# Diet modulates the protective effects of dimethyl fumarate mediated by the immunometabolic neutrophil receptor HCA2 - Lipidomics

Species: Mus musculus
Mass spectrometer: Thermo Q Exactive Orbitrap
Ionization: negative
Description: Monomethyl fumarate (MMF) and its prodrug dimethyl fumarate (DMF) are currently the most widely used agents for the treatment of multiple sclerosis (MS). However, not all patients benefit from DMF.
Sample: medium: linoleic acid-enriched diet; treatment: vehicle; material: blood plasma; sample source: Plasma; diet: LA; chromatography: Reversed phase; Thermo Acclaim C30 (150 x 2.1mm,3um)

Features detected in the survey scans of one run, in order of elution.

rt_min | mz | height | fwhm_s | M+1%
16.32 | 429.152 | 6.3e4 | 28 | -
16.32 | 616.931 | 6.2e4 | 26 | -
16.32 | 497.139 | 6.0e4 | 33 | -
16.32 | 1232.506 | 5.9e4 | 11 | -
16.32 | 633.115 | 5.9e4 | 26 | -
16.36 | 588.900 | 9.0e5 | 17 | 12
16.36 | 656.888 | 5.1e5 | 19 | 12
16.36 | 724.875 | 3.9e5 | 28 | 12
16.36 | 922.694 | 2.9e5 | 22 | 60
16.36 | 664.628 | 2.4e5 | 12 | -
16.36 | 792.863 | 2.2e5 | 30 | -
16.36 | 578.871 | 2.0e5 | 17 | -
16.36 | 710.635 | 1.8e5 | 9 | -
16.36 | 738.891 | 1.7e5 | 30 | -
16.36 | 646.858 | 1.6e5 | 17 | -
16.36 | 316.948 | 1.6e5 | 19 | -
16.36 | 510.883 | 1.4e5 | 14 | -
16.36 | 1510.940 | 1.4e5 | 12 | 98
16.36 | 714.846 | 1.2e5 | 17 | -
16.36 | 820.648 | 1.2e5 | 25 | 44
16.36 | 806.878 | 1.2e5 | 31 | -
16.36 | 782.835 | 8.4e4 | 28 | -
16.36 | 605.890 | 7.8e4 | 19 | -
16.36 | 700.913 | 7.1e4 | 29 | -
16.36 | 565.127 | 6.7e4 | 17 | -
16.36 | 673.878 | 6.4e4 | 19 | -
16.36 | 660.874 | 6.4e4 | 21 | -
16.36 | 592.887 | 6.2e4 | 22 | -
16.36 | 580.868 | 6.1e4 | 17 | -
16.36 | 630.888 | 6.0e4 | 40 | -
16.36 | 394.892 | 5.9e4 | 17 | -
16.36 | 311.202 | 5.9e4 | 76 | -
16.36 | 648.857 | 5.9e4 | 19 | -
16.36 | 990.681 | 5.7e4 | 20 | -
16.36 | 728.861 | 5.3e4 | 28 | -
16.36 | 684.919 | 4.9e4 | 17 | -
16.36 | 548.943 | 4.8e4 | 17 | -
16.36 | 650.870 | 4.7e4 | 19 | -
16.36 | 512.880 | 4.6e4 | 18 | -
16.36 | 666.843 | 4.3e4 | 25 | -
16.36 | 344.999 | 4.2e4 | 26 | -
16.36 | 694.866 | 4.1e4 | 14 | -
16.36 | 604.873 | 4.0e4 | 25 | -
16.41 | 860.851 | 1.6e5 | 28 | 15
16.41 | 874.867 | 1.0e5 | 25 | -
16.41 | 768.902 | 5.1e4 | 31 | -
16.41 | 766.863 | 5.0e4 | 23 | -
16.41 | 918.810 | 4.4e4 | 22 | -
16.41 | 796.850 | 4.4e4 | 20 | -
16.41 | 716.843 | 4.3e4 | 19 | -
16.41 | 741.866 | 4.2e4 | 26 | -
16.41 | 864.839 | 4.0e4 | 20 | -
16.46 | 724.649 | 1.4e5 | 17 | 59
16.46 | 914.653 | 1.3e5 | 14 | -
16.46 | 928.839 | 1.1e5 | 28 | -
16.46 | 942.853 | 8.5e4 | 29 | -
16.46 | 1019.748 | 8.4e4 | 11 | 81
16.46 | 972.740 | 7.7e4 | 14 | -
16.46 | 732.594 | 7.6e4 | 11 | -
16.46 | 983.640 | 5.7e4 | 11 | -
16.46 | 874.599 | 5.4e4 | 11 | -
16.46 | 1010.842 | 5.1e4 | 28 | -
16.46 | 834.851 | 3.9e4 | 20 | -
16.50 | 736.648 | 8.7e5 | 14 | 50
16.50 | 806.605 | 4.5e5 | 17 | -
16.50 | 706.638 | 2.8e5 | 11 | 45
16.50 | 774.560 | 2.4e5 | 11 | -
16.50 | 678.643 | 1.7e5 | 14 | 56
16.50 | 781.510 | 1.6e5 | 11 | -
16.50 | 776.559 | 1.4e5 | 11 | -
16.50 | 792.543 | 1.2e5 | 11 | -
16.50 | 868.646 | 9.7e4 | 11 | 54
16.50 | 953.698 | 7.9e4 | 16 | 73
16.50 | 996.824 | 7.5e4 | 29 | -
16.50 | 783.508 | 7.2e4 | 17 | -
16.50 | 1064.812 | 5.3e4 | 25 | -
16.50 | 1122.771 | 5.2e4 | 23 | -
16.50 | 1089.673 | 5.2e4 | 11 | -
16.50 | 1078.825 | 4.8e4 | 36 | -
16.55 | 826.680 | 7.4e5 | 14 | 59
16.55 | 826.597 | 7.4e5 | 14 | 46
16.55 | 872.684 | 6.4e5 | 14 | -
16.55 | 894.585 | 3.7e5 | 14 | 44
16.55 | 885.710 | 3.6e5 | 16 | -
16.55 | 940.800 | 3.5e5 | 11 | 63
16.55 | 808.522 | 2.8e5 | 11 | 51
16.55 | 962.572 | 2.6e5 | 11 | 53
16.55 | 1030.560 | 1.9e5 | 14 | 59
16.55 | 1163.754 | 1.9e5 | 19 | 55
16.55 | 940.672 | 1.9e5 | 14 | -
16.55 | 900.672 | 1.7e5 | 20 | 49
16.55 | 774.528 | 1.7e5 | 11 | 48
16.55 | 1098.547 | 1.7e5 | 11 | -
16.55 | 1166.535 | 1.3e5 | 14 | -
16.55 | 729.545 | 1.1e5 | 14 | 55
16.55 | 812.515 | 1.1e5 | 11 | -
16.55 | 692.560 | 1.0e5 | 11 | -
16.55 | 654.607 | 8.6e4 | 14 | 40
16.55 | 1234.519 | 8.6e4 | 11 | -
16.55 | 786.635 | 6.9e4 | 17 | 45
16.55 | 1021.685 | 4.4e4 | 14 | -
16.55 | 608.600 | 4.2e4 | 11 | -
16.60 | 847.694 | 2.4e5 | 14 | 56
16.60 | 1032.744 | 8.0e4 | 14 | -
16.60 | 1185.736 | 4.2e4 | 20 | -
16.64 | 688.603 | 1.0e6 | 15 | 46
16.64 | 715.622 | 5.2e5 | 15 | 56
16.64 | 896.678 | 2.6e5 | 22 | 52
16.64 | 983.676 | 5.6e4 | 11 | -
16.69 | 808.625 | 5.3e5 | 14 | 47
16.69 | 742.658 | 4.0e5 | 14 | 53
16.69 | 914.689 | 3.5e5 | 17 | 55
16.69 | 882.706 | 2.2e5 | 12 | 57
16.69 | 946.809 | 2.1e5 | 12 | -
16.69 | 862.656 | 1.9e5 | 28 | 61
16.69 | 766.620 | 1.7e5 | 14 | -
16.69 | 898.691 | 1.7e5 | 19 | 59
16.69 | 748.543 | 1.3e5 | 11 | -
16.69 | 780.583 | 1.1e5 | 11 | -
16.69 | 784.502 | 1.1e5 | 14 | -
16.69 | 876.611 | 9.4e4 | 22 | -
16.69 | 962.688 | 7.2e4 | 12 | -
16.69 | 958.729 | 6.5e4 | 32 | -
16.69 | 1676.548 | 5.3e4 | 41 | -
16.74 | 710.632 | 7.3e5 | 11 | 54
16.74 | 1674.384 | 6.8e5 | 10 | 105
16.74 | 1742.370 | 6.5e5 | 15 | 100
16.74 | 1810.357 | 5.9e5 | 12 | 109
16.74 | 1403.590 | 5.6e5 | 19 | 65
16.74 | 1946.329 | 5.2e5 | 10 | 97
16.74 | 1878.344 | 5.0e5 | 12 | 134
16.74 | 873.712 | 4.4e5 | 11 | 60
16.74 | 1471.578 | 3.8e5 | 19 | 65
16.74 | 914.782 | 3.4e5 | 11 | 56
16.74 | 1077.671 | 3.4e5 | 15 | 65
16.74 | 2014.316 | 3.1e5 | 12 | 128
16.74 | 1213.646 | 3.0e5 | 17 | 74
16.74 | 2082.304 | 3.0e5 | 15 | 105
16.74 | 1145.659 | 2.9e5 | 17 | 62
16.74 | 1281.632 | 2.7e5 | 17 | 70
16.74 | 1349.619 | 2.4e5 | 17 | 59
16.74 | 1539.567 | 2.4e5 | 23 | 68
16.74 | 1189.601 | 2.4e5 | 17 | 55
16.74 | 903.721 | 2.4e5 | 19 | 67
16.74 | 1012.658 | 2.2e5 | 17 | 50
16.74 | 1417.608 | 2.2e5 | 19 | 52
16.74 | 680.620 | 1.9e5 | 17 | -
16.74 | 1607.554 | 1.7e5 | 23 | 70
16.74 | 1325.574 | 1.6e5 | 26 | 57
16.74 | 734.592 | 1.5e5 | 11 | -
16.74 | 1553.581 | 1.5e5 | 17 | 56
16.74 | 1175.668 | 1.4e5 | 19 | 46
16.74 | 1039.694 | 1.3e5 | 17 | 69
16.74 | 782.507 | 1.3e5 | 24 | -
16.74 | 765.522 | 1.3e5 | 11 | -
16.74 | 1284.602 | 1.3e5 | 20 | 66
16.74 | 1352.592 | 1.2e5 | 19 | 61
16.74 | 1125.625 | 1.1e5 | 14 | -
16.74 | 800.616 | 1.1e5 | 13 | -
16.74 | 1420.579 | 1.0e5 | 19 | -
16.74 | 2029.334 | 1.0e5 | 12 | -
16.74 | 989.649 | 1.0e5 | 15 | -
16.74 | 2031.308 | 9.9e4 | 10 | -
16.74 | 2096.318 | 8.9e4 | 10 | 100
16.74 | 1529.535 | 8.8e4 | 22 | 64
16.74 | 1057.634 | 8.6e4 | 12 | -
16.74 | 2232.292 | 8.4e4 | 12 | 96
16.74 | 2072.272 | 7.9e4 | 12 | 91
16.74 | 1193.611 | 7.8e4 | 15 | -
16.74 | 1261.595 | 7.1e4 | 18 | -
16.74 | 2354.246 | 6.4e4 | 10 | 131
16.74 | 1964.322 | 6.0e4 | 10 | -
16.74 | 1407.583 | 6.0e4 | 13 | -
16.74 | 1892.352 | 5.0e4 | 12 | 110
16.74 | 718.636 | 5.0e4 | 12 | -
16.74 | 867.660 | 4.6e4 | 13 | -
16.74 | 1743.524 | 4.3e4 | 26 | -
16.79 | 1335.603 | 6.5e5 | 19 | 72
16.79 | 941.698 | 4.1e5 | 17 | 53
16.79 | 917.650 | 3.3e5 | 17 | 64
16.79 | 1053.626 | 3.3e5 | 15 | 52
16.79 | 985.639 | 3.1e5 | 15 | 59
16.79 | 1121.612 | 2.9e5 | 15 | 48
16.79 | 876.681 | 2.9e5 | 19 | 46
16.79 | 708.652 | 2.7e5 | 14 | 47
16.79 | 1009.683 | 2.7e5 | 15 | 70
16.79 | 859.606 | 2.6e5 | 15 | -
16.79 | 1080.642 | 2.4e5 | 17 | 49
16.79 | 2150.288 | 2.3e5 | 15 | 142
16.79 | 944.670 | 2.2e5 | 15 | 49
16.79 | 1148.629 | 2.1e5 | 17 | 54
16.79 | 2218.275 | 2.1e5 | 10 | 96
16.79 | 1257.588 | 1.8e5 | 17 | 73
16.79 | 851.665 | 1.7e5 | 17 | 43
16.79 | 1216.616 | 1.5e5 | 15 | 57
16.79 | 754.657 | 1.4e5 | 17 | -
16.79 | 1005.623 | 1.4e5 | 15 | 62
16.79 | 1107.681 | 1.4e5 | 19 | 64
16.79 | 1010.827 | 1.3e5 | 12 | 81
16.79 | 971.707 | 1.3e5 | 10 | 51
16.79 | 650.610 | 1.2e5 | 16 | 59
16.79 | 1073.608 | 1.2e5 | 16 | -
16.79 | 2286.259 | 1.1e5 | 15 | 112
16.79 | 1243.653 | 1.1e5 | 17 | -
16.79 | 1621.569 | 9.8e4 | 22 | 63
16.79 | 1311.642 | 9.5e4 | 17 | 57
16.79 | 1379.627 | 8.7e4 | 23 | 82
16.79 | 1936.300 | 8.4e4 | 10 | 103
16.79 | 1209.584 | 8.1e4 | 21 | -
16.79 | 2164.300 | 7.9e4 | 14 | -
16.79 | 1277.572 | 7.8e4 | 20 | -
16.79 | 1960.341 | 7.5e4 | 10 | -
16.79 | 2006.288 | 5.8e4 | 10 | -
16.79 | 1489.574 | 5.1e4 | 23 | -
16.83 | 1485.595 | 1.6e5 | 26 | 62
16.83 | 1393.563 | 1.2e5 | 19 | 76
16.83 | 1141.599 | 9.6e4 | 20 | -
16.83 | 696.616 | 9.3e4 | 13 | -
16.83 | 1461.547 | 8.9e4 | 26 | 74
16.83 | 956.659 | 8.6e4 | 21 | 56
16.83 | 718.612 | 7.9e4 | 12 | -
16.83 | 1689.558 | 7.5e4 | 25 | -
16.83 | 1447.616 | 7.4e4 | 23 | -
16.83 | 964.703 | 6.7e4 | 18 | -
16.83 | 1329.583 | 6.3e4 | 13 | -
16.83 | 1434.601 | 5.9e4 | 20 | -
16.83 | 1557.559 | 5.9e4 | 13 | -
16.86 | 682.636 | 6.2e5 | 13 | 46
16.86 | 728.642 | 2.8e5 | 13 | -
16.86 | 771.642 | 1.0e5 | 6 | -
16.86 | 1675.543 | 8.9e4 | 32 | -
16.86 | 1189.767 | 8.8e4 | 37 | 85
16.86 | 843.636 | 8.3e4 | 12 | -
16.86 | 1597.523 | 5.8e4 | 16 | 69
16.86 | 1345.561 | 5.7e4 | 16 | -
16.86 | 996.749 | 5.7e4 | 8 | -
16.86 | 1024.648 | 4.8e4 | 19 | -
16.86 | 1398.570 | 4.3e4 | 14 | -
16.89 | 888.671 | 4.5e5 | 26 | 52
16.89 | 1671.381 | 3.2e5 | 8 | 94
16.89 | 1739.368 | 2.6e5 | 9 | 106
16.89 | 1807.354 | 2.5e5 | 15 | 119
16.89 | 1875.339 | 2.0e5 | 8 | 141
16.89 | 1943.330 | 1.7e5 | 8 | 98
16.89 | 2012.315 | 1.5e5 | 8 | -
16.89 | 2079.297 | 1.3e5 | 8 | 107
16.89 | 842.630 | 8.4e4 | 12 | -
16.89 | 1008.740 | 7.7e4 | 22 | 59
16.89 | 2148.282 | 6.7e4 | 8 | -
16.89 | 760.684 | 6.5e4 | 8 | -
16.89 | 509.495 | 5.1e4 | 116 | -
16.89 | 1531.537 | 4.8e4 | 26 | -
16.89 | 1092.638 | 3.9e4 | 15 | -
16.92 | 1104.867 | 5.8e5 | 9 | 64
16.92 | 870.704 | 4.9e5 | 12 | 51
16.92 | 1060.652 | 3.9e5 | 11 | 50
16.92 | 784.623 | 2.9e5 | 15 | 48
16.92 | 938.631 | 2.3e5 | 8 | 61
16.92 | 888.716 | 2.2e5 | 11 | 63
16.92 | 1128.639 | 2.1e5 | 11 | 60
16.92 | 1736.369 | 2.0e5 | 6 | -
16.92 | 972.589 | 1.8e5 | 11 | 64
16.92 | 970.668 | 1.8e5 | 11 | 67
16.92 | 910.611 | 1.8e5 | 8 | 60
16.92 | 914.649 | 1.7e5 | 11 | 48
16.92 | 933.716 | 1.6e5 | 17 | 56
16.92 | 978.595 | 1.5e5 | 8 | 58
16.92 | 1196.628 | 1.4e5 | 11 | 68
16.92 | 842.711 | 1.2e5 | 12 | 64
16.92 | 1114.573 | 1.1e5 | 8 | -
16.92 | 878.674 | 1.0e5 | 15 | 51
16.92 | 1264.615 | 1.0e5 | 11 | -
16.92 | 857.609 | 9.7e4 | 12 | -
16.92 | 968.703 | 8.9e4 | 11 | -
16.92 | 982.635 | 8.8e4 | 11 | -
16.92 | 956.611 | 8.0e4 | 8 | -
16.92 | 808.705 | 6.0e4 | 8 | -
16.92 | 1624.379 | 4.8e4 | 8 | -
16.92 | 1690.561 | 4.0e4 | 26 | -
16.96 | 1006.678 | 1.3e5 | 15 | 61
16.96 | 1074.667 | 8.3e4 | 15 | 67
16.96 | 1171.783 | 6.6e4 | 11 | 93
16.96 | 868.647 | 5.9e4 | 9 | 80
16.96 | 892.607 | 4.3e4 | 11 | -
16.99 | 646.616 | 7.5e5 | 9 | 39
16.99 | 711.628 | 6.0e5 | 11 | -
16.99 | 684.610 | 6.0e5 | 11 | -
16.99 | 938.691 | 4.3e5 | 20 | 69
16.99 | 709.612 | 3.1e5 | 9 | 50
16.99 | 682.593 | 2.8e5 | 13 | -
16.99 | 738.665 | 1.7e5 | 16 | 55
16.99 | 730.579 | 1.1e5 | 7 | -
16.99 | 1142.656 | 6.2e4 | 15 | -
16.99 | 1058.757 | 4.9e4 | 9 | 72
16.99 | 1016.801 | 4.5e4 | 9 | -
17.03 | 976.741 | 1.3e5 | 12 | 58
17.03 | 828.694 | 6.8e4 | 10 | -
17.03 | 776.546 | 5.2e4 | 13 | -
17.07 | 780.595 | 9.0e4 | 9 | -
17.07 | 998.762 | 6.1e4 | 9 | 52
17.11 | 692.659 | 9.4e4 | 12 | 66
17.11 | 844.647 | 8.7e4 | 23 | 49
17.15 | 622.617 | 9.7e5 | 12 | 45
17.15 | 685.614 | 5.0e5 | 19 | 42
17.15 | 658.595 | 4.2e5 | 12 | 49
17.15 | 1002.758 | 8.9e4 | 14 | 77
17.15 | 834.645 | 8.5e4 | 12 | 72
17.15 | 782.602 | 5.4e4 | 10 | 57
17.15 | 784.523 | 4.6e4 | 8 | -
17.15 | 736.611 | 4.4e4 | 8 | -
17.15 | 786.521 | 4.3e4 | 8 | -
17.15 | 946.618 | 4.2e4 | 32 | -
17.19 | 810.643 | 3.6e5 | 14 | 54
17.19 | 706.640 | 3.2e5 | 12 | 51
17.19 | 660.633 | 1.7e5 | 11 | 47
17.19 | 686.428 | 1.1e5 | 10 | -
17.19 | 723.630 | 1.1e5 | 10 | 30
17.19 | 696.611 | 1.0e5 | 11 | -
17.19 | 878.631 | 8.8e4 | 12 | 51
17.19 | 676.399 | 8.6e4 | 12 | -
17.19 | 648.368 | 8.3e4 | 12 | -
17.19 | 767.541 | 8.0e4 | 8 | -
17.22 | 772.626 | 4.5e4 | 11 | 49
17.22 | 720.655 | 4.2e4 | 8 | -
17.24 | 952.743 | 6.5e4 | 13 | 60
17.27 | 872.717 | 1.1e5 | 11 | -
17.27 | 652.628 | 9.6e4 | 17 | -
17.27 | 887.695 | 5.2e4 | 7 | -
17.27 | 810.720 | 4.6e4 | 7 | -
17.30 | 914.690 | 6.1e5 | 17 | 60
17.30 | 555.480 | 1.6e5 | 10 | 41
17.30 | 982.677 | 1.2e5 | 17 | 58
17.30 | 1118.653 | 7.6e4 | 15 | 36
17.30 | 1188.704 | 6.8e4 | 8 | 83
17.30 | 1139.753 | 6.3e4 | 19 | 76
17.30 | 796.583 | 5.8e4 | 8 | -
17.30 | 848.675 | 4.8e4 | 8 | -
17.30 | 748.568 | 4.5e4 | 11 | -
17.30 | 1186.641 | 4.4e4 | 13 | 70
17.30 | 756.594 | 4.3e4 | 10 | -
17.34 | 984.746 | 7.2e5 | 11 | 66
17.34 | 677.553 | 4.0e5 | 10 | 48
17.34 | 756.675 | 3.5e5 | 11 | 48
17.34 | 780.636 | 2.8e5 | 11 | 45
17.34 | 858.709 | 2.4e5 | 8 | -
17.34 | 726.663 | 1.6e5 | 10 | 41
17.34 | 826.626 | 1.5e5 | 11 | 53
17.34 | 960.829 | 1.5e5 | 11 | 78
17.34 | 1165.770 | 1.4e5 | 19 | 75
17.34 | 1052.732 | 1.3e5 | 11 | 84
17.34 | 828.546 | 1.3e5 | 10 | 57
17.34 | 808.625 | 1.1e5 | 11 | 55
17.34 | 812.700 | 8.8e4 | 15 | -
17.34 | 1120.718 | 8.3e4 | 11 | 65
17.34 | 1050.666 | 8.1e4 | 17 | 59
17.34 | 863.716 | 6.8e4 | 15 | -
17.34 | 794.556 | 6.1e4 | 10 | 53
17.34 | 926.692 | 5.8e4 | 10 | -
17.34 | 765.561 | 5.6e4 | 11 | -
17.34 | 848.624 | 5.5e4 | 10 | -
17.34 | 1187.751 | 5.2e4 | 17 | -
17.34 | 722.669 | 5.1e4 | 19 | 68
17.34 | 1339.246 | 5.0e4 | 10 | -
17.34 | 1256.690 | 4.8e4 | 7 | 86
17.34 | 1254.625 | 3.9e4 | 15 | -
17.34 | 768.675 | 3.9e4 | 15 | -
17.37 | 724.649 | 2.9e5 | 12 | 62
17.37 | 796.521 | 1.7e5 | 10 | 48
17.37 | 794.597 | 1.6e5 | 14 | 59
17.37 | 748.610 | 1.6e5 | 8 | -
17.37 | 779.539 | 1.5e5 | 10 | 56
17.37 | 762.529 | 1.3e5 | 10 | 47
17.37 | 928.799 | 1.0e5 | 10 | 70
17.37 | 769.510 | 9.7e4 | 10 | 41
17.37 | 1306.215 | 8.4e4 | 6 | -
17.37 | 762.561 | 8.2e4 | 12 | 59
17.37 | 1316.244 | 8.2e4 | 8 | -
17.37 | 836.657 | 7.6e4 | 17 | 54
17.37 | 764.680 | 6.0e4 | 10 | -
17.37 | 714.544 | 5.8e4 | 12 | 58
17.37 | 957.718 | 5.2e4 | 12 | 40
17.37 | 1308.218 | 4.9e4 | 6 | -
17.37 | 1215.787 | 4.7e4 | 17 | 66
17.37 | 1084.775 | 4.6e4 | 13 | -
17.37 | 789.674 | 3.9e4 | 10 | 78
17.40 | 1010.762 | 3.6e5 | 16 | 68
17.40 | 1078.745 | 6.5e4 | 16 | 97
17.40 | 978.758 | 5.1e4 | 19 | 95
17.40 | 717.543 | 4.4e4 | 10 | -
17.40 | 924.712 | 4.3e4 | 24 | -
17.43 | 941.699 | 3.3e5 | 30 | 56
17.43 | 664.628 | 1.7e5 | 17 | 44
17.43 | 710.634 | 9.4e4 | 17 | -
17.43 | 814.691 | 6.5e4 | 17 | -
17.43 | 1000.768 | 6.3e4 | 15 | 59
17.47 | 1009.687 | 1.7e5 | 32 | 63
17.47 | 1036.777 | 6.7e4 | 26 | 79
17.51 | 784.626 | 3.5e5 | 15 | 50
17.51 | 974.754 | 6.5e4 | 11 | 79
17.51 | 983.784 | 5.2e4 | 13 | -
